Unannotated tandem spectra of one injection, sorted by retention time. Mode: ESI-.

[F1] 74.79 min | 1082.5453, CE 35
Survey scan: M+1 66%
mzs = np.array([346.216, 562.234, 751.583, 792.547, 892.570, 909.166, 1006.003])
intensities = np.array([835, 231, 880, 1000, 688, 362, 397])

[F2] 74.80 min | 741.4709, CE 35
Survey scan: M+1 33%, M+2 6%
mzs = np.array([255.235, 261.062, 277.241, 279.263, 280.177, 483.521, 487.221, 505.322, 515.555, 542.313, 568.154, 572.302, 579.640, 654.878, 657.133, 695.494, 723.224])
intensities = np.array([30, 25, 98, 110, 56, 61, 24, 1000, 39, 22, 21, 26, 25, 37, 35, 27, 46])

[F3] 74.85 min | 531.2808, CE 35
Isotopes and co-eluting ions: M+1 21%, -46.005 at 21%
mzs = np.array([249.253, 252.966, 269.107, 281.130, 331.104, 353.750, 369.306, 381.036, 429.301, 431.514, 443.978, 457.005, 459.050, 471.267, 480.334, 485.079, 487.529, 495.303, 496.235, 501.226, 513.316, 514.215])
intensities = np.array([489, 47, 51, 88, 108, 46, 23, 69, 39, 23, 21, 27, 47, 22, 33, 1000, 84, 70, 83, 68, 117, 61])

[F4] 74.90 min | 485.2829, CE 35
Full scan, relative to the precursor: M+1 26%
mzs = np.array([249.230, 253.125, 265.154, 280.227, 281.216, 409.356, 413.281, 421.378, 422.372, 427.311, 428.334, 429.270, 430.316, 438.957, 441.346, 449.311, 455.471, 467.296, 469.307, 470.425, 471.409])
intensities = np.array([109, 24, 22, 475, 85, 21, 37, 539, 145, 69, 305, 329, 101, 34, 50, 31, 49, 150, 1000, 667, 55])

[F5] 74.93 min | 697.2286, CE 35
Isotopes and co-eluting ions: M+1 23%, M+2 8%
mzs = np.array([241.153, 294.928, 311.294, 341.198, 395.236, 415.111, 417.139, 445.204, 455.675, 489.511, 501.249, 506.557, 514.037, 521.232, 535.000, 551.275, 565.616, 649.303, 650.357, 651.322, 653.084, 679.117])
intensities = np.array([46, 65, 115, 241, 291, 115, 44, 101, 41, 88, 1000, 43, 51, 406, 83, 168, 52, 46, 56, 134, 137, 165])

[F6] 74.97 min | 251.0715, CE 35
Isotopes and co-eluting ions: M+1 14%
mzs = np.array([149.041, 189.107, 195.175, 207.208, 208.142, 209.158, 222.149, 223.160, 224.046, 233.152, 235.036])
intensities = np.array([83, 62, 83, 1000, 625, 88, 229, 864, 63, 70, 93])

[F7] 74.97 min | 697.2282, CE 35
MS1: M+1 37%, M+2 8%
mzs = np.array([210.883, 256.127, 293.105, 294.833, 323.128, 339.034, 341.028, 355.267, 395.227, 417.111, 443.406, 445.269, 457.386, 489.269, 501.211, 503.414, 519.273, 521.240, 551.332, 651.401, 652.956, 679.113])
intensities = np.array([32, 96, 30, 39, 73, 48, 48, 33, 182, 35, 33, 30, 70, 37, 1000, 85, 37, 543, 90, 50, 113, 107])

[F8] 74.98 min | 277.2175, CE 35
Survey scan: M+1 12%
mzs = np.array([135.101, 183.142, 220.945, 233.295, 247.218, 249.188, 257.269, 259.236])
intensities = np.array([29, 22, 27, 1000, 37, 38, 86, 374])

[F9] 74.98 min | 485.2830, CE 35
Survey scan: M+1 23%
mzs = np.array([249.310, 280.156, 281.125, 372.265, 386.411, 413.436, 420.911, 421.513, 422.474, 428.131, 429.272, 430.410, 449.133, 455.366, 456.197, 467.344, 469.391, 470.399, 471.401])
intensities = np.array([60, 403, 53, 46, 35, 95, 27, 384, 68, 270, 385, 66, 25, 39, 26, 29, 1000, 579, 129])

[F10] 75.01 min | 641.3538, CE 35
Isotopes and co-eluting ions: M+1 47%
mzs = np.array([211.120, 387.443, 447.251, 623.307])
intensities = np.array([25, 36, 23, 1000])

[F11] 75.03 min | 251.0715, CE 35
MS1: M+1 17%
mzs = np.array([116.849, 118.092, 180.132, 181.099, 184.218, 191.790, 194.029, 207.814, 209.114, 221.980, 223.108, 224.179, 232.085, 233.240, 234.196, 235.916])
intensities = np.array([51, 69, 51, 63, 111, 170, 433, 1000, 529, 194, 749, 679, 414, 486, 178, 144])

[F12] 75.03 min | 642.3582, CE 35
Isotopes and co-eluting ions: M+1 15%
mzs = np.array([211.142, 311.152, 387.265, 388.412, 448.332, 574.190, 595.928, 598.288, 623.770, 624.437, 626.830])
intensities = np.array([56, 21, 68, 37, 24, 66, 29, 25, 61, 1000, 22])

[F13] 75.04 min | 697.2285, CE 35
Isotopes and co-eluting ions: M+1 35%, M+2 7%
mzs = np.array([253.840, 324.872, 341.270, 342.346, 351.425, 395.270, 501.086, 502.192, 519.232, 521.151, 522.115, 611.863, 623.464, 633.404, 635.323, 651.376, 652.310, 653.744, 662.520, 679.349, 680.190, 682.465])
intensities = np.array([129, 78, 268, 107, 196, 404, 1000, 670, 186, 544, 890, 142, 86, 157, 79, 215, 83, 284, 74, 94, 280, 161])

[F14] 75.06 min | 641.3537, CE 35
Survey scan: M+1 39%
mzs = np.array([211.200, 447.290, 623.322])
intensities = np.array([49, 55, 1000])

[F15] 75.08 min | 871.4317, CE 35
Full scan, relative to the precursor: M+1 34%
mzs = np.array([275.170, 397.344, 399.161, 415.286, 513.368, 529.120, 589.370, 600.767, 608.847, 659.165, 718.506, 725.522, 749.439, 753.539, 781.481, 785.551, 791.305, 805.243, 809.237, 811.111, 835.302, 853.277])
intensities = np.array([209, 194, 147, 111, 184, 142, 154, 88, 182, 121, 196, 93, 110, 219, 282, 143, 167, 258, 333, 210, 1000, 325])

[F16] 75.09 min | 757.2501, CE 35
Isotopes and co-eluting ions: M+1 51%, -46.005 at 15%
mzs = np.array([279.137, 295.292, 383.339, 395.263, 401.136, 431.376, 531.167, 545.091, 549.327, 563.135, 567.278, 581.271, 595.375, 684.916, 692.940, 710.935, 713.378, 721.168, 735.390, 739.008, 739.830, 742.365])
intensities = np.array([112, 144, 178, 94, 213, 53, 360, 60, 84, 59, 123, 1000, 105, 49, 72, 53, 115, 196, 65, 440, 109, 56])

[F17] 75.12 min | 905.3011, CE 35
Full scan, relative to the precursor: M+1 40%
mzs = np.array([353.242, 875.252, 887.229])
intensities = np.array([63, 516, 1000])

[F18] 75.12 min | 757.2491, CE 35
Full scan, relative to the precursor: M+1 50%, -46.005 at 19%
mzs = np.array([357.129, 383.078, 387.215, 395.338, 401.232, 445.423, 491.792, 505.550, 531.356, 545.419, 549.507, 563.519, 567.183, 581.211, 683.144, 695.453, 698.088, 710.792, 711.562, 725.272, 733.519, 739.124])
intensities = np.array([171, 106, 99, 127, 507, 219, 202, 126, 1000, 273, 109, 123, 172, 959, 107, 119, 174, 179, 104, 178, 127, 177])

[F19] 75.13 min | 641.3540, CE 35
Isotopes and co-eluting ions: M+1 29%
mzs = np.array([211.254, 388.403, 447.919, 624.334])
intensities = np.array([45, 41, 40, 1000])

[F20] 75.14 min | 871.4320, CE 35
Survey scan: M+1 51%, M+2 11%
mzs = np.array([455.469, 481.306, 503.078, 553.126, 556.967, 639.111, 709.280, 727.251, 737.453, 749.207, 766.063, 791.525, 793.649, 809.467, 811.355, 815.409, 818.446, 827.399, 835.202, 841.485, 851.361, 853.324])
intensities = np.array([179, 204, 795, 815, 549, 169, 185, 322, 750, 284, 213, 301, 450, 536, 197, 165, 246, 469, 775, 181, 750, 1000])

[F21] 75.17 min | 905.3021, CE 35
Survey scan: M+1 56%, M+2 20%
mzs = np.array([353.274, 711.105, 875.138, 887.138])
intensities = np.array([45, 22, 541, 1000])

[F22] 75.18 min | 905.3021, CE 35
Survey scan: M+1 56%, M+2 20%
mzs = np.array([353.145, 353.909, 356.272, 458.377, 694.192, 712.018, 810.137, 821.938, 875.085, 876.222, 886.063, 887.721, 888.339])
intensities = np.array([77, 32, 22, 28, 29, 22, 26, 21, 22, 594, 25, 274, 1000])

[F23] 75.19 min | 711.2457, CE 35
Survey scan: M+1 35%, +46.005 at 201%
mzs = np.array([241.048, 256.241, 269.996, 279.254, 280.265, 295.237, 354.405, 397.770, 414.998, 448.460, 503.205, 516.973, 535.300, 549.251, 667.638, 690.849, 692.342])
intensities = np.array([22, 72, 21, 91, 25, 21, 35, 26, 27, 22, 101, 37, 1000, 48, 20, 21, 40])

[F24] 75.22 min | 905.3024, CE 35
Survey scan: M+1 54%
mzs = np.array([514.979, 531.177, 712.365, 860.217, 875.562, 876.217, 888.213])
intensities = np.array([33, 22, 22, 28, 34, 455, 1000])

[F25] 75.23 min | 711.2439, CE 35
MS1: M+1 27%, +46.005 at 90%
mzs = np.array([256.236, 270.074, 278.713, 280.177, 309.175, 503.323, 517.589, 521.236, 535.301, 536.341, 549.089, 664.998, 693.178])
intensities = np.array([113, 22, 43, 21, 33, 92, 23, 25, 1000, 87, 22, 29, 44])

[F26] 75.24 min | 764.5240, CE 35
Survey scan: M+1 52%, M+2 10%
mzs = np.array([277.317, 279.273, 405.342, 502.246, 504.398, 577.006, 613.787, 656.454, 674.137, 682.513, 726.435, 728.161, 744.104, 747.906])
intensities = np.array([639, 1000, 36, 39, 67, 41, 54, 25, 37, 21, 59, 30, 28, 20])

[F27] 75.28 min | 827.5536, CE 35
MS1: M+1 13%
mzs = np.array([483.148, 527.181, 553.309, 762.982, 765.553, 766.368, 767.427, 775.016, 780.725, 799.357])
intensities = np.array([20, 22, 22, 96, 95, 71, 1000, 40, 45, 24])

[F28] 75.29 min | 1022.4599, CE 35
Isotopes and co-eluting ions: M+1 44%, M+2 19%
mzs = np.array([392.268, 691.743, 700.464, 781.224, 848.356, 849.277, 860.396, 862.141, 876.326, 882.299, 886.450, 888.484, 904.529, 906.386, 908.768, 918.540, 932.594, 944.531, 960.824, 1004.453])
intensities = np.array([42, 24, 33, 38, 58, 68, 450, 21, 462, 92, 164, 65, 1000, 150, 39, 230, 79, 45, 29, 807])

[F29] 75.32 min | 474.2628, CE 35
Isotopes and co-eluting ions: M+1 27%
mzs = np.array([270.182, 277.195, 430.119])
intensities = np.array([27, 1000, 50])

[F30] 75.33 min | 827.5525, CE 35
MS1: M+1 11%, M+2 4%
mzs = np.array([469.507, 743.079, 763.022, 765.424, 767.317, 781.167, 782.383, 783.312, 795.667])
intensities = np.array([33, 36, 166, 34, 1000, 73, 43, 47, 77])

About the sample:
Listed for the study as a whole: Petroselinum crispum, blank sample
Mass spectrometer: LTQ-FT (Thermo Fisher Scientific)
Sample: tissue: shoot; organism: Petroselinum crispum; cultivar: Paramount
Title: LC-MS analysis of parsley
